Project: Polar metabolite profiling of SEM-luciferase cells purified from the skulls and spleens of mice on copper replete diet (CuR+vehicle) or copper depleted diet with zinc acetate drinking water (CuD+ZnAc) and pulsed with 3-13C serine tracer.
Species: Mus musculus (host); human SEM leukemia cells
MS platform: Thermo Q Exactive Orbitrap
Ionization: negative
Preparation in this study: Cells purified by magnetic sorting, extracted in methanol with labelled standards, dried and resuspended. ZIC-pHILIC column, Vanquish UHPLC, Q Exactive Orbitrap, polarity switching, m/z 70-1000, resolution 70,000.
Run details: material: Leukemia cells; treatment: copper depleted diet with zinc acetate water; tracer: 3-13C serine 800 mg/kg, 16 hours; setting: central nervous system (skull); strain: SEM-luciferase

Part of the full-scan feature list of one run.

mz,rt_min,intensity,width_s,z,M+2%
125.025,8.71,7.3e5,33,-,-
153.020,8.71,4.8e5,24,-,-
393.049,8.73,3.1e6,40,-,-
329.113,8.73,2.3e6,9,-,-
505.145,8.73,1.9e6,8,-,-
409.100,8.73,1.7e6,25,-,-
156.002,8.73,1.5e6,38,-,-
249.062,8.73,1.0e6,10,-,-
145.998,8.73,8.4e5,9,-,-
210.983,8.73,8.4e5,16,-,-
717.193,8.73,8.3e5,10,-,-
253.032,8.73,8.0e5,9,-,-
168.028,8.75,3.2e6,17,-,-
315.082,8.75,1.4e6,9,-,-
496.119,8.75,1.4e6,10,-,-
161.010,8.75,1.2e6,83,-,-
278.999,8.75,1.1e6,19,-,-
123.902,8.75,9.8e5,14,-,-
114.056,8.75,9.6e5,115,-,-
535.027,8.75,9.3e5,16,-,-
287.041,8.75,8.7e5,13,-,-
324.066,8.75,4.4e5,5,-,-
258.985,8.77,1.6e6,42,-,-
412.064,8.77,1.1e6,16,-,-
201.021,8.77,1.1e6,17,-,-
426.939,8.77,9.3e5,10,-,-
228.065,8.77,7.9e5,11,-,-
199.025,8.77,7.9e5,14,-,-
528.109,8.77,7.6e5,8,-,-
335.035,8.77,6.9e5,9,-,-
337.042,8.77,6.7e5,13,-,-
321.002,8.77,6.4e5,15,-,-
366.069,8.77,5.7e5,10,-,-
550.118,8.79,1.3e6,18,-,-
573.148,8.79,1.2e6,10,-,-
88.004,8.79,1.1e6,208,-,-
392.053,8.79,1.0e6,16,-,-
122.985,8.79,9.2e5,24,-,-
229.987,8.79,9.0e5,9,-,-
397.116,8.79,7.2e5,10,-,-
259.046,8.79,6.5e5,14,-,-
213.017,8.79,6.5e5,8,-,-
467.086,8.79,6.2e5,15,-,-
351.094,8.79,5.8e5,13,-,-
193.008,8.79,5.3e5,94,-,-
233.031,8.79,5.2e5,14,-,-
207.051,8.79,5.1e5,11,-,-
168.043,8.81,3.1e6,18,-,-
397.965,8.81,6.7e5,78,-,-
197.977,8.83,1.3e6,13,-,-
219.015,8.83,4.1e5,7,-,-
352.973,8.83,3.3e5,6,-,-
330.045,8.85,2.1e6,10,1,-
307.989,8.85,8.1e5,59,-,-
114.020,8.85,8.0e5,6,-,-
353.054,8.85,7.7e5,14,-,-
142.051,8.85,7.4e5,18,-,-
308.063,8.85,6.6e5,5,-,-
308.982,8.85,5.9e5,62,-,-
278.003,8.85,4.9e5,7,-,-
284.268,8.85,4.6e5,57,-,-
319.049,8.85,3.8e5,22,-,-
144.002,8.85,3.1e5,11,-,-
458.928,8.85,2.9e5,7,-,-
102.020,8.85,2.3e5,9,-,-
491.129,8.87,1.0e6,10,-,-
152.012,8.87,9.0e5,22,-,-
272.055,8.87,5.7e5,11,-,-
83.025,8.87,5.5e5,32,-,-
413.068,8.87,4.4e5,10,-,-
121.041,8.87,3.9e5,11,-,-
301.066,8.87,3.8e5,11,-,-
261.073,8.87,3.0e5,7,-,-
261.062,8.89,1.3e6,29,-,-
159.030,8.89,1.3e6,46,-,-
114.020,8.89,1.0e6,6,-,-
401.017,8.89,7.4e5,15,-,-
475.068,8.89,6.6e5,21,-,-
335.063,8.89,6.0e5,18,-,-
187.025,8.89,5.8e5,40,-,-
118.051,8.89,5.7e5,55,-,-
189.004,8.89,4.7e5,14,-,-
153.031,8.89,3.9e5,29,-,-
280.036,8.89,3.8e5,14,-,-
363.058,8.89,2.9e5,9,-,-
381.982,8.90,9.4e5,33,-,-
339.960,8.90,9.3e5,10,-,-
315.097,8.90,6.9e5,8,-,-
343.092,8.90,6.2e5,10,-,-
377.043,8.90,5.9e5,16,-,-
357.155,8.90,4.8e5,8,-,-
568.131,8.90,4.1e5,11,-,-
84.009,8.90,3.8e5,34,-,-
283.068,8.90,2.7e5,9,-,-
686.126,8.92,3.1e6,14,1,15
80.965,8.92,2.0e6,68,-,-
154.012,8.92,1.7e6,13,-,-
427.959,8.92,1.4e6,28,-,-
453.090,8.92,1.1e6,21,-,-
437.084,8.92,6.5e5,22,-,-
170.010,8.92,5.5e5,33,-,-
196.071,8.92,5.2e5,10,-,-
273.093,8.92,4.8e5,17,-,-
718.114,8.92,4.5e5,10,-,-
137.036,8.92,4.4e5,33,-,-
242.080,8.92,4.2e5,10,-,-
116.035,8.92,3.5e5,11,-,-
75.009,8.94,3.5e6,6,-,-
525.038,8.94,3.1e6,18,-,-
315.042,8.94,8.7e5,13,-,-
862.158,8.94,5.9e5,15,-,-
394.064,8.94,4.9e5,25,-,-
205.036,8.96,8.9e5,15,-,-
156.996,8.96,5.1e5,17,-,-
179.046,8.96,4.5e5,16,-,-
201.041,8.96,4.4e5,17,-,-
164.036,8.96,3.0e5,15,-,-
197.978,8.98,1.3e6,24,-,-
153.991,8.98,1.2e6,20,-,-
197.057,8.98,1.0e6,14,-,-
431.078,8.98,8.0e5,23,-,-
226.084,8.98,8.0e5,16,-,-
260.072,8.98,7.8e5,9,-,-
161.046,8.98,6.9e5,19,-,-
527.033,8.98,3.8e5,13,-,-
306.050,8.98,3.7e5,13,-,-
154.049,8.98,3.3e5,10,-,-
125.766,8.98,2.4e5,10,-,-
259.978,9.00,9.9e5,40,-,-
526.040,9.00,9.7e5,13,-,-
382.966,9.00,5.2e5,29,-,-
528.041,9.00,4.8e5,13,-,-
173.046,9.00,4.7e5,28,-,-
203.050,9.00,4.4e5,13,-,-
205.529,9.00,4.2e5,10,-,-
835.137,9.00,3.8e5,8,-,-
301.053,9.00,3.3e5,6,-,-
194.992,9.00,2.8e5,8,-,-
240.052,9.00,2.7e5,11,-,-
227.961,9.02,2.2e6,24,-,-
78.959,9.02,1.4e6,26,-,-
183.971,9.02,1.1e6,24,-,-
252.022,9.02,8.3e5,8,-,-
125.007,9.02,4.9e5,44,-,-
407.084,9.02,4.4e5,30,-,-
166.023,9.02,4.2e5,13,-,-
160.008,9.02,3.7e5,8,-,-
558.067,9.02,3.6e5,10,-,-
153.067,9.02,3.6e5,6,-,-
97.041,9.02,3.1e5,8,-,-
273.977,9.02,3.1e5,5,-,-
197.996,9.04,1.4e6,16,-,-
428.951,9.04,8.7e5,22,-,-
242.177,9.04,7.9e5,41,-,-
228.052,9.04,7.2e5,14,-,-
166.055,9.04,6.6e5,31,-,-
354.074,9.04,5.8e5,11,-,-
286.051,9.04,5.6e5,15,-,-
304.047,9.04,4.8e5,7,-,-
374.054,9.04,4.3e5,31,-,-
285.026,9.04,3.9e5,20,-,-
291.009,9.04,3.5e5,8,-,-
352.974,9.04,2.9e5,9,-,-
199.171,9.04,2.7e5,13,-,-
326.043,9.04,2.5e5,8,-,-
675.074,9.06,2.0e6,10,1,-
165.020,9.06,1.3e6,39,-,-
153.991,9.06,1.0e6,14,-,-
192.988,9.06,7.7e5,14,-,-
334.127,9.06,5.6e5,13,-,-
566.981,9.06,3.6e5,10,-,-
169.062,9.06,3.0e5,8,-,-
176.993,9.08,2.2e6,14,2,-
177.993,9.08,1.8e6,11,-,-
336.328,9.08,1.0e6,104,-,-
108.004,9.08,8.4e5,23,-,-
157.124,9.08,7.8e5,112,-,-
396.972,9.08,7.1e5,28,-,-
252.526,9.08,7.0e5,17,-,-
178.992,9.08,5.6e5,91,-,-
717.067,9.08,5.1e5,10,-,-
405.069,9.08,4.6e5,23,-,-
697.053,9.08,4.0e5,9,-,-
189.052,9.08,2.8e5,17,-,-
148.994,9.08,2.6e5,11,-,-
356.993,9.10,3.0e6,14,1,-
446.034,9.10,6.5e5,16,-,-
121.041,9.10,3.5e5,29,-,-
394.053,9.10,3.5e5,24,-,-
335.017,9.10,3.3e5,9,-,-
289.021,9.10,3.0e5,13,-,-
343.021,9.11,1.0e6,11,-,-
369.022,9.11,6.0e5,13,-,-
175.006,9.11,2.7e5,5,-,-
395.085,9.11,2.6e5,15,-,-
267.072,9.13,1.5e6,21,-,-
297.883,9.13,1.2e6,16,-,-
295.886,9.13,1.1e6,36,-,-
374.087,9.13,1.0e6,31,-,-
611.148,9.13,5.7e5,10,-,-
